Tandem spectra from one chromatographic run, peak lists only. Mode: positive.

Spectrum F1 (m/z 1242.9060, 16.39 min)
mz,intensity
355.265,7
373.278,100
374.281,25
375.275,4
391.286,5
392.289,3
426.328,23
427.328,6
431.275,12
817.592,18
818.592,9
819.591,4
834.622,31
835.612,17
836.620,6
837.578,2
839.569,8

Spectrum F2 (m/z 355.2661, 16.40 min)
mz,intensity
105.076,4
107.050,2
109.106,2
115.051,2
119.093,3
254.191,3
257.158,3
265.179,2
291.183,2
295.104,2
295.202,4
301.227,2
303.248,2
304.188,2
319.127,2
319.248,4
335.229,12
336.088,3
336.233,9
337.109,3
338.268,3
353.232,100

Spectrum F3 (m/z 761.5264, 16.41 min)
mz,intensity
313.233,3
335.214,3
351.213,10
352.208,3
353.233,100
354.237,26
355.242,4
759.447,2

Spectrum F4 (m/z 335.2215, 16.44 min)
mz,intensity
95.056,5
116.064,6
136.167,5
144.072,6
187.110,5
260.130,5
266.997,5
272.127,5
279.161,6
281.167,8
283.026,8
290.102,12
291.073,6
291.248,5
292.221,7
299.221,5
300.198,6
301.179,7
302.156,5
303.194,8
306.110,6
306.255,6
309.069,5
313.109,5
317.216,14
319.172,12
325.262,5
335.222,100

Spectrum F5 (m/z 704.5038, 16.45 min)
mz,intensity
95.082,2
109.096,2
259.202,3
277.218,68
278.221,12
295.055,6
295.230,57
296.229,14
313.219,3
319.247,2
337.253,5
353.237,2
355.266,100
356.270,34
357.276,4
373.277,91
374.278,30
375.274,6
391.284,4

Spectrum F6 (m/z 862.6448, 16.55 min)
mz,intensity
454.357,79
455.359,100
456.363,28
457.361,4

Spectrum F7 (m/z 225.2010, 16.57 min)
mz,intensity
100.111,100
101.113,16
105.032,5
113.148,3
121.101,3
143.125,14

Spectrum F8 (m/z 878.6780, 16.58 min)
mz,intensity
355.266,40
356.270,40
357.281,18
363.305,25
364.313,59
365.307,24
373.281,14
374.281,20
375.277,13
381.320,70
382.323,100
383.326,38
399.327,56
400.331,56
401.329,28
417.341,31
418.338,57
419.352,27
426.327,17
427.329,32
453.363,23
454.364,33
470.394,66
471.392,74
472.391,39
862.651,65
863.649,78
864.657,20

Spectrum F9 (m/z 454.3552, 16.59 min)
mz,intensity
105.074,19
112.090,14
263.134,17
271.157,25
272.215,14
273.145,17
280.130,16
281.148,22
329.183,16
341.053,14
355.270,24
363.310,44
364.285,14
371.267,16
372.268,14
379.138,13
381.317,95
382.316,22
383.323,16
399.326,37
403.249,20
417.351,23
419.229,19
423.136,16
434.306,19
437.305,16
438.221,16
454.357,100

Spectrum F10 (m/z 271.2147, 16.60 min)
mz,intensity
93.070,43
94.064,73
98.059,71
100.116,100
101.114,30
106.065,32
117.055,44
129.084,45
130.071,39
147.052,35
154.048,29
158.110,45
161.121,26
225.182,62
254.200,39

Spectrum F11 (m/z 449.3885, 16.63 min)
mz,intensity
100.111,75
101.115,5
143.121,100
144.124,7
225.213,31
226.208,7

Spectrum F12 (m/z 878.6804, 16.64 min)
mz,intensity
109.099,19
355.267,59
356.270,48
357.268,20
363.307,27
364.312,36
373.279,21
374.277,16
381.319,78
382.323,100
383.324,29
399.333,48
400.335,53
401.334,19
417.346,38
418.343,47
419.339,14
426.327,25
427.321,29
431.286,16
453.363,25
454.367,25
470.394,70
471.389,68
472.391,42
862.668,79
863.657,87
864.656,31

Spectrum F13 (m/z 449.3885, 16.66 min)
mz,intensity
100.111,95
101.114,7
143.121,100
144.125,7
225.208,20
226.206,7

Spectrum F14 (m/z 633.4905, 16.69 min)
mz,intensity
100.112,100
101.113,13
143.116,8
225.195,33
273.231,6
277.209,5
289.236,6
303.181,6
305.165,5
308.182,5
326.278,9
327.277,5
337.252,5
355.259,8
356.269,7
367.209,5
373.291,9
389.223,5
409.259,6
411.161,5
420.215,5
427.205,5
431.279,4
439.273,5
514.238,4
519.316,5
617.406,5
631.404,22

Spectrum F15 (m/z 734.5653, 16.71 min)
mz,intensity
255.210,7
256.209,3
273.216,9
275.212,4
291.203,3
293.213,8
295.229,5
309.208,8
311.223,6
326.273,11
327.248,3
328.177,4
337.258,6
355.263,100
356.272,24
357.259,3
373.279,46
374.287,14
391.280,5
424.299,3
426.325,98
427.326,30
428.330,5
699.536,3
717.536,18
718.537,12
719.541,2
732.416,3

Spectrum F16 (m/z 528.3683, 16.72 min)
mz,intensity
103.050,3
118.089,6
119.082,3
121.066,13
122.066,5
123.057,5
276.181,4
293.215,4
302.152,3
315.198,6
316.172,4
327.206,4
331.225,4
337.255,6
355.226,3
424.309,3
474.341,100
475.344,24
476.358,4
492.354,23
493.355,10
494.295,4
500.271,10
509.264,4
510.356,9
511.366,3
526.343,5
528.361,17

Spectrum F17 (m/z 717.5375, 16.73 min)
mz,intensity
273.259,11
275.199,17
291.189,12
292.194,10
293.194,15
305.171,12
307.104,34
308.160,11
309.199,61
310.206,16
311.207,14
313.198,11
353.235,10
355.265,100
356.270,21
373.279,74
374.274,19
391.291,10
403.230,10
426.319,19
434.244,18
492.277,12
495.222,12
496.265,13
561.247,20
714.396,14
715.393,17
717.532,14

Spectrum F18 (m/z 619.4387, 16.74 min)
mz,intensity
109.100,9
277.242,10
281.174,9
300.112,8
304.182,9
310.135,10
324.114,8
350.171,9
351.215,9
353.228,12
354.253,10
355.260,100
356.267,32
373.274,57
374.282,21
392.277,8
393.134,9
393.307,9
395.228,11
397.226,27
439.269,9
467.154,9
488.333,9
524.280,10
541.262,9
588.347,8
616.334,9
617.387,26

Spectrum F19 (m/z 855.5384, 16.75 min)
mz,intensity
126.945,6
330.089,6
331.150,6
338.242,8
339.293,6
350.229,6
355.262,6
357.274,12
377.257,6
381.322,6
389.261,6
396.264,6
405.187,8
407.202,9
413.294,9
426.325,15
430.243,8
431.362,9
447.254,86
448.262,100
449.256,46
450.257,24
451.272,9
499.291,7
584.348,6
632.342,8
660.219,6
668.830,7

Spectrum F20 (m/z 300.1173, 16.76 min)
mz,intensity
94.063,2
95.085,2
99.023,2
100.023,2
105.066,2
107.083,3
112.103,2
255.092,5
256.113,3
257.113,2
262.122,2
265.175,2
266.151,5
268.948,2
269.107,4
270.102,36
271.100,9
271.973,2
272.118,56
273.117,10
274.139,2
282.116,3
283.212,2
284.173,14
285.124,2
298.102,7
298.264,7
300.116,100

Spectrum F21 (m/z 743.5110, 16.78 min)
mz,intensity
299.192,3
301.248,4
317.207,5
333.209,18
334.214,9
335.221,99
336.220,18
337.226,6
351.205,3
353.233,4
355.275,19
356.269,9
357.266,9
373.271,17
374.276,11
375.279,6
399.330,4
414.307,4
415.327,3
426.332,6
427.324,10
428.341,4
429.276,9
430.241,4
431.280,100
432.278,35
433.291,6
434.267,12

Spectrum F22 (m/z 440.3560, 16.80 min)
mz,intensity
98.093,7
107.088,7
108.046,9
130.059,4
134.113,5
277.126,5
277.203,5
281.193,6
295.247,4
299.163,6
304.093,5
306.162,7
313.164,4
315.174,6
319.192,6
327.238,4
359.136,5
370.129,5
371.277,5
380.326,48
381.335,12
386.234,8
409.131,5
410.273,7
421.205,5
438.241,7
438.343,8
440.354,100

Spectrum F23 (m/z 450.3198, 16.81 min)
mz,intensity
105.069,4
107.086,3
109.099,2
119.086,3
321.258,5
322.268,2
339.267,15
340.274,4
414.304,100
415.309,24
416.308,4
432.312,4

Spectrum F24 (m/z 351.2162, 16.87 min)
mz,intensity
91.061,1
105.081,1
106.092,1
107.085,1
108.096,1
121.105,3
133.089,1
222.053,2
251.167,1
272.126,1
279.236,2
281.193,1
293.119,1
297.244,1
300.243,1
303.143,2
305.129,2
309.091,1
317.222,3
320.043,2
332.224,3
333.191,2
334.242,4
335.232,1
337.147,1
349.196,5
349.290,2
351.215,100

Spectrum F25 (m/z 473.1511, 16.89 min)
mz,intensity
91.049,18
105.069,22
107.082,19
109.098,22
269.162,17
321.191,17
327.170,17
330.177,18
358.213,24
377.296,16
381.311,18
399.310,24
400.339,18
412.289,27
417.328,16
418.325,36
419.307,22
429.131,29
436.314,51
439.214,21
444.250,17
454.333,76
455.320,24
459.264,18
471.209,40
471.309,28
471.431,16
473.147,100

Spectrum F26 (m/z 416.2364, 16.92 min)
mz,intensity
259.151,1
308.151,1
323.167,1
324.167,3
325.179,1
337.167,2
338.184,4
339.189,24
340.193,7
341.180,1
352.194,1
353.203,8
354.209,21
355.206,7
356.214,1
383.214,1
384.210,6
385.211,2
386.205,15
387.205,5
388.211,1
399.325,1
401.205,1
414.298,1
416.237,100

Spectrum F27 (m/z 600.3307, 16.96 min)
mz,intensity
105.074,53
174.119,40
277.218,43
278.127,39
288.186,39
294.232,58
295.210,35
315.184,40
333.180,36
347.262,89
353.204,36
357.281,94
358.303,36
391.245,34
392.152,35
461.234,33
470.285,35
527.274,36
528.339,49
538.309,49
546.378,54
581.361,33
582.369,40
583.156,34
584.323,40
585.334,46
597.412,40
598.337,100

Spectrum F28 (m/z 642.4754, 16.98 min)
mz,intensity
103.051,5
272.272,6
273.245,5
277.212,15
282.146,4
295.227,7
317.198,8
331.189,14
332.198,7
333.204,14
334.205,8
335.210,15
336.218,4
345.155,4
349.175,7
353.242,6
355.257,5
356.204,6
373.257,5
397.311,4
416.229,5
417.235,5
431.278,20
432.324,5
625.300,4
639.385,4
640.364,19
642.485,100

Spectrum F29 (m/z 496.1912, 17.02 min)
mz,intensity
110.054,5
115.045,2
274.121,2
285.200,3
295.215,2
296.147,3
297.231,3
300.155,4
301.155,3
311.139,3
313.212,2
315.186,24
316.179,3
327.190,3
330.216,2
337.264,3
362.130,3
376.242,3
398.355,4
413.283,4
427.295,3
434.224,5
441.289,2
448.858,3
459.335,3
480.264,3
494.278,9
496.197,100

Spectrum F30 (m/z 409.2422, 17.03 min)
mz,intensity
95.085,4
105.073,4
132.084,7
261.138,4
271.106,4
277.164,3
286.117,4
288.089,5
303.150,3
319.206,4
321.173,6
329.171,4
331.252,4
353.184,4
355.257,14
357.278,9
358.285,4
359.229,3
370.195,5
373.282,5
374.256,4
377.094,4
377.226,100
378.227,24
379.220,4
390.259,5
391.184,4
407.257,9

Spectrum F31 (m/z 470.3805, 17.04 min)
mz,intensity
105.071,5
107.086,5
109.109,2
117.069,6
130.069,2
145.107,2
255.200,2
266.125,4
355.262,13
356.268,2
363.311,11
373.278,6
379.309,2
381.319,100
381.468,3
382.321,31
383.316,3
397.303,4
399.329,84
400.327,23
401.331,4
415.301,4
417.342,49
417.480,3
418.346,14
431.246,2
435.341,2
468.262,8

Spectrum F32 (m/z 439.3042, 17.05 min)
mz,intensity
105.057,12
275.200,19
279.251,12
280.142,19
282.125,16
293.192,13
303.196,12
315.207,11
317.157,14
319.184,35
330.206,13
335.274,14
339.219,11
353.243,18
355.258,16
357.197,11
367.269,100
368.269,43
374.242,20
384.300,14
385.272,46
387.290,19
401.231,13
404.271,13
405.225,14
420.249,21
424.258,22
437.276,11

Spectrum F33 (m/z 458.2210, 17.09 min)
mz,intensity
135.045,5
136.069,7
267.092,3
270.172,3
272.098,2
286.191,3
289.188,3
301.144,3
319.169,3
323.161,8
331.219,4
341.110,2
352.263,3
361.216,3
370.248,3
382.243,3
385.277,3
387.265,3
405.304,4
414.320,3
415.277,2
421.176,5
421.281,4
422.292,3
423.289,4
441.343,4
456.251,6
458.222,100

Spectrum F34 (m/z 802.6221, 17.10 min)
mz,intensity
275.189,6
295.228,6
339.249,6
340.266,3
351.223,5
353.226,5
355.257,11
356.265,9
357.279,91
358.281,42
359.294,4
373.269,3
374.285,9
375.295,13
376.303,3
391.293,7
392.305,12
393.315,6
394.296,3
396.185,3
406.202,3
410.331,100
410.500,4
411.334,46
412.319,8
414.307,5
450.319,3
475.342,8

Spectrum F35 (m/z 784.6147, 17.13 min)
mz,intensity
101.076,9
107.091,7
303.163,8
321.266,8
322.264,13
333.205,21
335.251,12
337.245,15
339.266,20
351.209,14
355.241,6
356.296,100
357.293,74
358.282,18
364.131,6
374.309,96
375.309,37
376.306,7
377.327,7
378.254,12
392.304,7
396.226,8
427.311,11
458.256,7
470.333,8
475.338,23
765.630,7
777.177,8

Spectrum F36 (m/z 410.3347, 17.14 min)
mz,intensity
105.069,3
107.090,3
277.202,2
321.262,8
339.267,20
340.265,3
341.273,2
356.296,100
357.296,29
368.273,4
374.307,8
375.321,4
377.224,4

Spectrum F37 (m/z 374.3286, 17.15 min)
mz,intensity
91.052,8
92.061,3
95.081,6
98.091,3
105.070,15
107.090,12
109.092,3
119.099,4
130.066,2
131.087,3
133.098,5
277.228,5
279.203,2
293.212,3
295.224,3
319.243,2
321.258,17
322.270,7
327.189,3
333.212,2
338.270,6
339.266,38
340.273,6
355.267,41
356.294,100
357.291,45
358.293,7
372.268,3

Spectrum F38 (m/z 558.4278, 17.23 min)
mz,intensity
107.080,17
117.093,44
291.219,54
293.200,16
303.179,24
337.257,18
338.140,18
350.259,21
355.288,15
367.269,19
381.156,15
392.167,17
395.326,21
399.117,18
407.280,27
418.252,15
422.182,16
460.225,18
464.226,19
475.347,26
487.268,16
499.291,17
524.289,16
538.283,24
541.403,100
542.412,26
555.381,18
556.299,34

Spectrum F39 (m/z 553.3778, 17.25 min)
mz,intensity
136.077,2
262.070,1
285.120,2
295.187,1
310.175,1
316.134,1
327.184,1
329.124,2
345.234,1
346.247,1
351.205,1
355.238,4
361.196,1
382.148,2
388.244,1
396.224,2
397.179,1
447.256,1
473.180,1
503.339,2
515.327,1
516.336,1
535.358,1
536.208,1
537.360,1
550.317,1
551.273,5
553.384,100

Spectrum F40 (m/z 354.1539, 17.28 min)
mz,intensity
95.048,3
97.004,4
105.051,4
135.111,4
153.100,3
154.093,4
255.080,14
263.129,5
274.114,3
275.193,3
285.171,3
292.135,5
293.210,5
294.233,8
295.226,5
301.204,8
306.107,5
308.143,100
309.136,17
334.113,3
334.232,3
335.207,7
336.202,27
338.172,8
339.184,4
344.867,4
345.747,4
352.192,14

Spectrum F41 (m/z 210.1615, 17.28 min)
mz,intensity
86.095,11
89.036,22
91.087,5
93.058,9
97.027,18
98.056,58
99.051,12
100.014,15
103.052,11
108.091,18
114.091,40
115.061,100
116.054,59
119.071,20
124.026,3
127.049,9
128.068,26
138.049,15
140.046,40
167.126,17
181.114,15

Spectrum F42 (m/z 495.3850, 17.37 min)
mz,intensity
105.070,3
339.270,6
340.279,2
414.305,100
415.306,24
416.310,6
430.295,3
432.312,16
433.325,4
450.333,8
451.328,2
493.286,2

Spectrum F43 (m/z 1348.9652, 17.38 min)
mz,intensity
414.305,100
415.307,29
416.308,5
432.315,62
433.320,18
434.323,2
450.327,81
451.329,24
452.331,4
897.619,4
898.633,3
899.642,92
900.647,51
901.653,14
902.666,6
903.681,2

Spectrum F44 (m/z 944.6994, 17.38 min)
mz,intensity
322.267,10
339.277,14
340.260,9
361.318,5
394.788,6
414.300,98
415.305,49
416.319,12
425.302,7
432.320,16
433.318,7
434.318,10
437.874,6
450.331,45
451.329,38
452.331,9
472.323,9
479.324,11
480.223,6
494.272,8
494.366,10
495.385,100
496.383,94
497.375,37
498.261,17
498.387,16
500.264,8
616.532,6

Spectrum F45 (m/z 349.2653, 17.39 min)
mz,intensity
99.057,56
101.055,80
102.065,77
105.076,53
110.075,56
119.036,58
123.126,58
146.096,58
157.158,53
254.135,53
263.228,55
269.148,55
272.101,79
277.145,79
287.206,77
288.162,55
292.114,58
294.225,79
297.221,85
301.101,67
304.175,65
306.216,98
308.087,56
308.221,100
319.249,58
329.225,71
333.232,97
347.279,82

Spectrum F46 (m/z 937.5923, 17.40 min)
mz,intensity
293.206,6
315.204,6
320.234,9
368.303,7
414.294,13
427.298,8
430.315,12
432.329,8
433.306,7
447.164,7
450.319,10
451.317,9
472.295,7
474.239,12
487.367,8
488.274,100
489.300,62
490.287,38
491.282,22
492.373,11
493.371,12
494.292,8
514.215,6
561.291,7
571.241,7
654.456,16
657.203,7
774.914,6

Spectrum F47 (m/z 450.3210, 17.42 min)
mz,intensity
95.082,2
105.070,6
107.087,5
109.102,3
119.087,4
121.100,2
321.260,8
339.271,19
340.273,4
414.305,100
415.308,25
416.308,5
432.312,3

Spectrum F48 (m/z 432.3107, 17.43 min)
mz,intensity
105.069,8
107.095,5
109.099,3
110.055,3
133.105,4
136.066,7
278.180,4
289.231,3
292.201,3
294.203,4
297.231,3
304.200,5
311.271,3
321.260,12
322.250,5
339.266,32
340.277,6
355.181,5
369.216,3
381.312,5
399.315,3
412.330,7
412.425,4
413.301,5
414.301,100
415.313,31
416.299,7
430.280,12

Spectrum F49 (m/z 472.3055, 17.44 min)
mz,intensity
91.057,2
105.066,5
107.085,2
117.065,2
253.182,2
271.198,4
293.237,2
309.244,2
325.257,4
327.176,4
331.206,2
343.254,3
363.308,7
364.298,2
381.316,31
382.317,11
397.273,3
398.223,2
399.332,18
400.328,9
413.256,3
417.345,9
418.338,6
435.314,3
453.330,5
456.315,2
470.296,10
472.307,100

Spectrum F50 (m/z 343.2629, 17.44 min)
mz,intensity
96.035,19
97.058,20
105.063,29
121.072,23
143.084,31
248.136,19
250.116,27
253.203,32
273.178,65
275.202,40
281.208,33
281.320,20
289.165,32
290.171,31
291.200,100
292.209,25
305.225,20
307.233,70
308.187,30
309.208,34
310.082,36
324.199,29
325.076,76
325.261,45
326.249,77
327.194,32
329.159,29
341.244,19

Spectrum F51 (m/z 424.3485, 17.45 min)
mz,intensity
105.077,6
107.089,5
119.080,4
130.062,5
254.090,4
271.196,10
285.227,4
289.157,5
319.253,4
325.263,14
335.161,5
337.250,8
343.266,9
344.276,7
352.220,4
353.245,5
354.276,5
355.262,100
356.267,10
369.257,19
370.233,5
371.248,14
373.277,39
374.253,4
387.259,4
407.235,5
408.337,3
422.282,9

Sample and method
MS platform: micrOTOF-Q II
Preparation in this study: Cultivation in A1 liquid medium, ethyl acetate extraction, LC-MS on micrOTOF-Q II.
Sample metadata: material: culture extract; run type: medium control; medium: A1 liquid medium; extract: ethyl acetate
Project: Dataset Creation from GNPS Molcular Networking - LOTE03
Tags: Marine, Bacteria
